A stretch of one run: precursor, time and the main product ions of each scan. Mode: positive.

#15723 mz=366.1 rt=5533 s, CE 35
|m/z|Height|
|---|---|
|183.9|100.0|
|209.0|54.4|
|320.2|3.8|
|347.2|2.5|
|348.2|3.9|

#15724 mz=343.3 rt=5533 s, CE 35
|m/z|Height|
|---|---|
|109.0|3.1|
|123.0|2.9|
|137.0|2.8|
|174.9|4.1|
|249.2|4.1|
|255.1|2.9|
|297.2|2.4|
|301.2|5.5|
|307.2|2.8|
|325.2|100.0|

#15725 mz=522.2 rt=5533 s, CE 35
|m/z|Height|
|---|---|
|184.0|70.0|
|381.2|24.2|
|399.2|7.0|
|421.1|6.3|
|476.2|8.8|
|485.3|6.9|
|486.3|17.2|
|503.5|36.3|
|504.4|100.0|
|505.2|84.9|

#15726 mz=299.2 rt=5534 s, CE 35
|m/z|Height|
|---|---|
|119.0|3.2|
|133.0|4.6|
|135.0|2.5|
|161.1|31.4|
|179.0|87.9|
|197.1|66.0|
|210.9|2.7|
|215.1|100.0|
|238.9|3.1|
|281.2|57.9|

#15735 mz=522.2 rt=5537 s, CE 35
|m/z|Height|
|---|---|
|184.0|61.9|
|381.4|23.6|
|385.1|10.0|
|460.4|8.7|
|463.4|7.4|
|476.6|6.6|
|480.9|11.1|
|503.4|30.0|
|504.4|100.0|
|505.3|60.8|

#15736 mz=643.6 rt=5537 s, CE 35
|m/z|Height|
|---|---|
|266.4|24.4|
|335.2|36.8|
|336.0|26.4|
|370.9|27.5|
|409.2|30.5|
|509.9|26.0|
|569.3|31.2|
|583.6|73.9|
|625.3|100.0|
|626.6|61.4|

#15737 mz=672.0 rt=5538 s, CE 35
|m/z|Height|
|---|---|
|389.5|22.2|
|426.7|15.0|
|495.4|15.2|
|551.3|31.3|
|583.3|21.2|
|625.4|26.8|
|636.3|18.8|
|653.5|100.0|
|654.6|22.5|
|655.2|47.2|

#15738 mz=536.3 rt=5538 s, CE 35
|m/z|Height|
|---|---|
|223.3|4.3|
|264.5|4.7|
|265.2|3.8|
|287.2|3.4|
|288.2|7.3|
|385.0|8.6|
|399.2|6.9|
|505.1|100.0|
|517.6|5.4|
|518.5|7.3|

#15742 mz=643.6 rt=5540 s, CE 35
|m/z|Height|
|---|---|
|310.5|14.5|
|320.1|16.3|
|335.4|83.4|
|417.3|19.5|
|424.6|20.4|
|443.1|14.0|
|569.3|15.5|
|581.5|15.5|
|625.5|100.0|
|643.8|35.7|

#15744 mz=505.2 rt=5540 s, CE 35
|m/z|Height|
|---|---|
|245.0|26.8|
|263.2|18.3|
|297.7|16.7|
|357.3|19.7|
|383.2|34.1|
|398.8|23.0|
|417.2|15.5|
|455.2|13.0|
|486.7|20.1|
|487.4|100.0|

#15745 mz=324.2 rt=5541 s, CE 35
|m/z|Height|
|---|---|
|212.0|4.0|
|268.1|100.0|

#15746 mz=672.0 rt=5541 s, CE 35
|m/z|Height|
|---|---|
|269.2|12.7|
|417.4|16.6|
|551.3|11.1|
|576.2|11.2|
|611.4|20.1|
|613.5|10.4|
|625.6|13.3|
|626.6|13.4|
|653.5|100.0|
|655.1|32.3|

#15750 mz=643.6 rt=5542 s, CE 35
|m/z|Height|
|---|---|
|209.1|17.4|
|263.2|22.8|
|335.3|53.7|
|377.6|18.1|
|465.2|30.2|
|569.3|18.8|
|584.6|32.6|
|602.3|24.3|
|625.3|100.0|
|643.8|19.1|

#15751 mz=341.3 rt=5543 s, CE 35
|m/z|Height|
|---|---|
|135.0|3.4|
|143.0|4.0|
|149.0|3.5|
|169.1|3.2|
|173.0|5.9|
|245.2|3.0|
|247.2|6.4|
|295.3|4.6|
|305.2|4.2|
|323.3|100.0|

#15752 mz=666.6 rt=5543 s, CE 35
|m/z|Height|
|---|---|
|389.3|16.7|
|401.4|19.2|
|433.2|20.2|
|536.2|20.5|
|540.8|26.3|
|565.5|19.9|
|595.5|21.3|
|609.2|15.7|
|649.4|100.0|
|650.5|22.1|

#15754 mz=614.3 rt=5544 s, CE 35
|m/z|Height|
|---|---|
|306.2|38.0|
|407.4|41.8|
|487.2|30.2|
|547.6|32.1|
|560.8|30.1|
|568.1|47.3|
|572.4|100.0|
|573.3|68.7|
|595.5|31.3|
|596.4|94.4|

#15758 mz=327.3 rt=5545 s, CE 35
|m/z|Height|
|---|---|
|128.8|3.6|
|143.0|2.3|
|214.2|4.3|
|228.2|4.1|
|249.4|2.7|
|250.2|3.3|
|268.3|2.2|
|282.3|8.2|
|292.4|6.7|
|310.2|100.0|

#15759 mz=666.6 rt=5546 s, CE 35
|m/z|Height|
|---|---|
|372.0|19.6|
|395.3|25.9|
|409.5|18.6|
|545.7|14.1|
|555.0|19.6|
|603.0|15.6|
|606.9|14.2|
|608.3|25.6|
|617.6|43.3|
|648.4|100.0|

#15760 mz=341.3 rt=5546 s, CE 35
|m/z|Height|
|---|---|
|121.0|3.3|
|135.0|3.4|
|143.0|3.6|
|169.0|3.6|
|172.9|4.2|
|223.2|3.3|
|247.3|4.0|
|295.4|2.7|
|305.2|8.1|
|323.3|100.0|

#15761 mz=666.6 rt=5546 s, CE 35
|m/z|Height|
|---|---|
|311.5|19.0|
|317.2|15.8|
|351.4|14.9|
|405.3|16.1|
|479.5|24.4|
|530.8|15.4|
|535.5|17.0|
|579.6|20.2|
|649.5|100.0|
|650.4|20.3|

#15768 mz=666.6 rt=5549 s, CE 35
|m/z|Height|
|---|---|
|248.8|25.4|
|507.5|21.5|
|567.4|29.3|
|585.4|21.7|
|607.4|40.0|
|610.4|39.2|
|617.6|79.3|
|630.2|41.9|
|648.3|100.0|
|649.1|34.5|

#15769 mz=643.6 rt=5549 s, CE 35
|m/z|Height|
|---|---|
|285.1|31.9|
|335.6|64.2|
|568.0|25.1|
|572.5|25.3|
|583.7|23.4|
|585.2|40.2|
|607.6|35.9|
|625.2|100.0|
|626.2|46.0|
|643.7|21.9|

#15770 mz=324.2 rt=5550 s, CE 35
|m/z|Height|
|---|---|
|212.1|3.7|
|268.1|100.0|

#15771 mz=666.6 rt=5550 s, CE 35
|m/z|Height|
|---|---|
|335.2|19.9|
|533.4|20.3|
|579.4|20.3|
|615.1|21.1|
|631.0|19.6|
|633.2|24.2|
|635.5|20.4|
|644.7|20.6|
|649.5|100.0|
|650.7|31.4|

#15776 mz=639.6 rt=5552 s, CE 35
|m/z|Height|
|---|---|
|204.9|18.5|
|371.4|19.4|
|387.2|57.1|
|388.8|20.7|
|389.4|100.0|
|406.2|18.4|
|407.0|74.5|
|441.4|16.8|
|611.8|26.5|
|621.6|93.5|

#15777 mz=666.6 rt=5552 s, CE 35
|m/z|Height|
|---|---|
|219.2|17.4|
|357.3|16.9|
|394.4|18.6|
|480.3|18.2|
|589.3|21.1|
|609.4|22.1|
|631.7|25.2|
|637.1|21.9|
|648.4|100.0|
|649.0|20.7|

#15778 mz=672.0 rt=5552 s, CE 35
|m/z|Height|
|---|---|
|417.4|24.2|
|523.4|18.8|
|551.4|22.3|
|567.0|19.7|
|583.6|29.3|
|590.6|24.3|
|643.4|21.7|
|653.4|100.0|
|654.0|18.3|
|655.1|55.1|

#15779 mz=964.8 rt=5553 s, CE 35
|m/z|Height|
|---|---|
|302.3|32.2|
|551.3|50.7|
|616.3|34.1|
|780.7|43.5|
|815.0|75.0|
|918.7|32.8|
|921.7|32.2|
|945.5|42.3|
|946.5|25.1|
|947.7|100.0|

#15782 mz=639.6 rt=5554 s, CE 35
|m/z|Height|
|---|---|
|363.0|8.8|
|369.2|19.4|
|371.1|13.6|
|387.1|12.1|
|389.2|96.2|
|406.8|37.7|
|579.5|15.4|
|611.8|22.7|
|621.5|100.0|
|622.6|9.9|

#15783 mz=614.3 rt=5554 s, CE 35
|m/z|Height|
|---|---|
|294.2|21.1|
|555.2|31.7|
|560.2|23.6|
|567.3|32.9|
|572.3|100.0|
|573.2|65.8|
|579.0|33.8|
|595.5|19.3|
|596.4|60.6|
|597.3|28.9|

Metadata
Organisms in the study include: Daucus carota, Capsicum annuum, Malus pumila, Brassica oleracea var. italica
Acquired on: LTQ-FT (Thermo Fisher Scientific)
Sample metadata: organism: Fragaria x ananassa; tissue: fruit; isolate: KDRI2022_SE62_KP015
Dataset: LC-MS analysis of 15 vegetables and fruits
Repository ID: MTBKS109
